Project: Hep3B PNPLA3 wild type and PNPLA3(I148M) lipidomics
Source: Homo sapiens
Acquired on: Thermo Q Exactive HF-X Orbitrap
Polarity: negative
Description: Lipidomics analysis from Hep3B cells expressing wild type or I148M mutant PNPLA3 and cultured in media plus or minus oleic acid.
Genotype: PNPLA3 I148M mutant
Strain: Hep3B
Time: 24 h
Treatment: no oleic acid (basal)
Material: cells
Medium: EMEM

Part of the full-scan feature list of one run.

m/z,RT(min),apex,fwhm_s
218.8776,15.48,6.2e4,38
1044.8569,15.48,4.0e4,25
618.5831,15.48,3.8e4,6
1314.7542,15.48,3.5e4,5
808.5871,15.50,2.9e5,8
1263.8310,15.50,1.9e5,7
1437.8452,15.50,8.9e4,8
681.5798,15.50,8.6e4,8
840.6587,15.50,7.6e4,6
654.5604,15.50,7.3e4,8
1168.7513,15.50,3.8e4,5
908.6406,15.51,6.5e4,10
704.5608,15.51,3.5e4,6
1142.8467,15.51,3.5e4,14
868.6064,15.53,2.4e5,14
678.6040,15.53,1.5e5,6
890.6392,15.53,1.4e5,7
242.9945,15.53,4.7e4,20
910.6550,15.54,1.5e5,21
1182.7741,15.54,1.0e5,9
1401.8838,15.54,7.1e4,7
848.6268,15.54,6.4e4,28
275.0764,15.54,4.9e4,34
1463.3343,15.54,3.9e4,6
831.5960,15.56,1.8e5,35
628.5447,15.57,1.6e5,7
655.5636,15.57,1.5e5,8
592.5674,15.57,8.6e4,6
730.5768,15.57,6.0e4,9
752.5512,15.59,8.6e4,7
1425.8841,15.61,1.4e5,6
244.9006,15.61,5.2e4,37
1379.8767,15.61,4.1e4,6
1493.8683,15.61,3.4e4,6
212.9105,15.62,2.0e5,51
348.9541,15.62,4.7e4,45
1192.7942,15.64,2.5e5,6
872.6223,15.64,1.5e5,7
206.9420,15.64,4.8e4,21
1154.7789,15.65,2.1e5,7
827.5997,15.65,9.2e4,9
214.5001,15.65,6.0e4,10
769.6241,15.67,2.1e5,6
1016.7256,15.67,1.5e5,7
1052.6932,15.67,1.0e5,7
703.5909,15.67,6.6e4,9
979.6375,15.67,4.1e4,14
644.5986,15.68,2.4e5,5
892.6453,15.68,1.5e5,22
762.6428,15.68,1.1e5,7
866.6297,15.68,8.4e4,17
912.6542,15.68,5.8e4,19
294.9820,15.68,3.7e4,27
652.5892,15.70,2.0e5,6
764.6035,15.70,1.7e5,8
810.6012,15.70,1.2e5,7
890.6942,15.70,1.1e5,5
754.5768,15.70,6.3e4,9
387.1027,15.70,3.8e4,8
720.5764,15.71,2.3e5,5
808.6672,15.71,1.8e5,5
990.6453,15.71,8.1e4,5
871.6645,15.71,6.6e4,7
706.5956,15.71,3.7e4,6
893.6956,15.71,3.7e4,4
842.6315,15.71,3.6e4,15
1008.9009,15.71,3.4e4,10
761.6394,15.73,1.6e5,10
792.6135,15.73,1.5e5,22
708.5672,15.73,1.2e5,4
592.5681,15.73,7.4e4,5
696.6151,15.73,7.2e4,11
694.6555,15.73,7.1e4,13
658.4775,15.73,4.4e4,17
1259.5826,15.73,4.0e4,11
686.5106,15.73,3.9e4,4
796.5869,15.74,1.8e5,8
778.6382,15.74,1.0e5,27
875.6699,15.74,9.8e4,10
1163.7512,15.74,7.8e4,32
1191.5954,15.74,6.8e4,10
1076.8870,15.74,4.9e4,7
372.9016,15.74,4.4e4,99
214.4189,15.74,4.1e4,18
215.0921,15.74,3.8e4,19
916.6368,15.74,3.8e4,7
743.6349,15.74,3.7e4,58
1020.7221,15.74,3.5e4,8
1197.6122,15.76,6.9e4,13
1077.6111,15.76,3.9e4,9
727.6001,15.76,3.8e4,52
214.4245,15.76,3.6e4,15
1061.6381,15.77,2.5e5,14
693.6519,15.77,1.7e5,10
1055.6207,15.77,1.5e5,14
847.6494,15.77,1.4e5,11
1670.3528,15.77,1.3e5,8
1129.6254,15.77,1.2e5,13
942.6436,15.77,7.8e4,15
850.4034,15.77,7.3e4,12
